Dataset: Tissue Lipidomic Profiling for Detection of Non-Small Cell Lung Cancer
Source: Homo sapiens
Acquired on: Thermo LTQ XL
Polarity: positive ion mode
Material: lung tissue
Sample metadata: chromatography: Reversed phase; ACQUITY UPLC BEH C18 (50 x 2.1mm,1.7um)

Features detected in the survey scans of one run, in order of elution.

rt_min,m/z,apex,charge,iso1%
13.64,758.597,1.4e7,1,42
13.65,808.613,8.3e6,-,-
13.65,784.612,7.7e6,-,-
13.65,746.595,5.0e6,-,-
13.67,640.581,1.5e7,1,53
13.67,1136.791,1.2e7,1,64
13.67,632.626,7.4e6,1,45
13.67,605.544,6.2e6,-,-
13.67,341.302,5.5e6,-,-
13.67,763.594,5.5e6,-,-
13.67,645.537,5.5e6,-,-
13.69,788.608,2.4e7,1,52
13.69,798.672,1.1e7,-,-
13.69,812.663,6.4e6,-,-
13.69,752.550,6.4e6,-,-
13.71,844.668,1.2e7,1,46
13.71,663.446,4.4e6,-,-
13.73,841.705,9.5e7,1,56
13.73,870.684,6.3e6,-,-
13.75,648.620,1.3e8,1,45
13.75,630.610,6.5e7,1,49
13.79,815.689,1.3e9,1,55
13.79,184.071,3.0e7,-,-
13.81,124.998,4.6e6,-,-
13.83,622.605,2.4e7,1,46
13.85,604.595,1.6e7,1,43
13.89,837.673,1.4e7,-,-
13.92,802.623,7.4e6,-,-
13.94,812.689,4.4e7,-,-
13.94,794.678,1.2e7,1,54
14.00,818.702,4.1e7,1,27
14.00,874.644,1.8e7,1,59
14.00,906.249,7.5e6,1,68
14.02,369.348,6.8e6,-,-
14.02,662.639,5.8e6,-,-
14.04,856.707,7.5e6,-,-
14.06,829.708,5.7e7,1,52
14.08,880.706,1.0e7,1,46
14.08,618.613,9.3e6,1,54
14.08,804.676,7.7e6,1,50
14.10,636.623,1.8e7,1,43
14.10,838.675,6.6e6,-,-
14.18,670.605,6.0e6,-,-
14.20,634.643,9.6e6,1,48
14.22,846.687,6.9e6,-,-
14.22,812.647,4.9e6,-,-
14.24,872.702,1.3e7,1,42
14.26,676.654,9.0e6,1,69
14.26,658.644,7.1e6,-,-
14.29,843.724,5.5e7,1,55
14.31,650.639,1.8e8,1,47
14.31,632.628,9.0e7,1,52
14.31,672.621,1.4e7,1,65
14.35,830.657,1.2e7,1,56
14.47,653.659,4.8e6,-,-
14.51,664.656,6.5e6,-,-
14.53,832.710,5.2e6,-,-
14.65,636.662,6.4e6,-,-
14.73,678.672,9.2e6,-,-
14.77,968.764,6.0e6,-,-
14.81,406.327,1.0e7,1,34
14.81,892.733,5.0e6,1,62
14.83,880.712,9.8e7,1,54
14.83,197.080,1.1e7,-,-
14.83,885.667,9.7e6,1,90
14.83,919.751,5.4e6,-,-
14.85,863.685,3.1e7,1,59
14.85,894.748,2.2e7,1,63
14.91,918.748,8.3e6,-,-
14.93,944.765,1.4e7,1,72
14.93,623.500,5.8e6,-,-
14.95,842.717,4.7e6,-,-
14.97,868.733,1.1e7,1,61
14.97,573.484,5.8e6,-,-
15.01,599.499,6.8e7,1,40
15.03,970.777,8.4e6,1,67
15.03,792.701,5.3e6,-,-
15.05,818.717,1.3e7,1,63
15.09,844.732,3.9e7,1,54
15.13,896.763,9.6e7,1,58
15.13,870.748,6.9e7,1,64
15.17,920.763,3.6e7,1,86
15.17,972.792,7.2e6,-,-
15.19,946.778,2.4e7,1,60
15.23,429.370,5.4e6,-,-
15.23,714.613,5.2e6,-,-
15.25,601.514,1.4e7,1,46
15.25,858.748,4.7e6,-,-
15.31,922.778,5.3e7,1,67
15.31,901.718,5.0e6,-,-
15.33,794.716,5.1e6,-,-
15.35,820.731,3.1e7,1,55
15.37,851.701,6.8e6,-,-
15.39,846.746,1.2e8,1,57
15.41,872.761,2.9e8,1,64
15.41,898.776,1.3e8,1,73
15.41,903.732,8.3e6,1,88
15.43,877.717,1.7e7,1,58
15.43,690.611,8.1e6,-,-
15.45,974.807,5.5e6,1,68
15.47,948.792,1.7e7,1,73
15.51,121.122,5.0e7,-,-
15.53,860.763,1.0e7,1,86
15.53,886.777,7.2e6,1,69
15.57,834.748,6.2e6,1,51
15.59,924.792,3.5e7,1,67
15.61,369.348,1.2e8,1,32
15.61,666.612,3.1e7,1,51
15.65,853.716,9.3e6,1,70
15.67,822.745,2.6e7,1,53
15.67,906.750,8.4e6,-,-
15.67,575.497,6.5e6,-,-
15.69,874.776,4.4e8,1,64
15.69,900.791,1.7e8,1,59
15.69,848.761,1.4e8,1,58
15.69,879.732,2.5e7,1,67
15.69,577.513,6.4e6,-,-
15.71,601.513,1.2e7,1,36
15.71,905.746,8.6e6,-,-
15.71,100.086,8.1e6,-,-
15.71,100.198,4.5e6,-,-
15.75,121.121,5.4e7,-,-
15.81,952.824,1.0e7,1,56
15.83,888.793,1.2e7,1,61
15.83,862.778,1.1e7,1,54
15.85,836.762,4.9e6,-,-
15.89,926.808,3.0e7,1,75
15.95,907.763,9.8e6,-,-
15.97,876.792,2.9e8,1,57
15.97,902.808,1.2e8,1,60
15.97,850.777,8.8e7,1,65
15.97,369.348,3.5e7,1,28
15.97,881.748,2.0e7,1,69
15.97,577.513,1.1e7,1,37
15.97,100.311,5.4e6,-,-
15.99,824.762,1.5e7,1,75
16.01,928.820,1.1e7,1,55
16.01,603.529,6.8e6,1,49
16.01,855.733,6.6e6,1,62
16.04,908.768,5.2e6,-,-
16.12,890.809,5.1e6,1,61
16.24,904.826,3.6e7,1,67
16.24,930.841,7.3e6,1,76
16.26,878.810,3.9e7,1,49
16.26,852.794,1.5e7,1,50
16.26,909.780,4.9e6,-,-
16.26,883.764,4.6e6,-,-
16.46,121.122,6.5e7,-,-
16.52,906.844,6.1e6,-,-
17.37,121.122,7.7e7,-,-
17.39,274.273,5.3e6,-,-
17.89,121.122,8.1e7,-,-
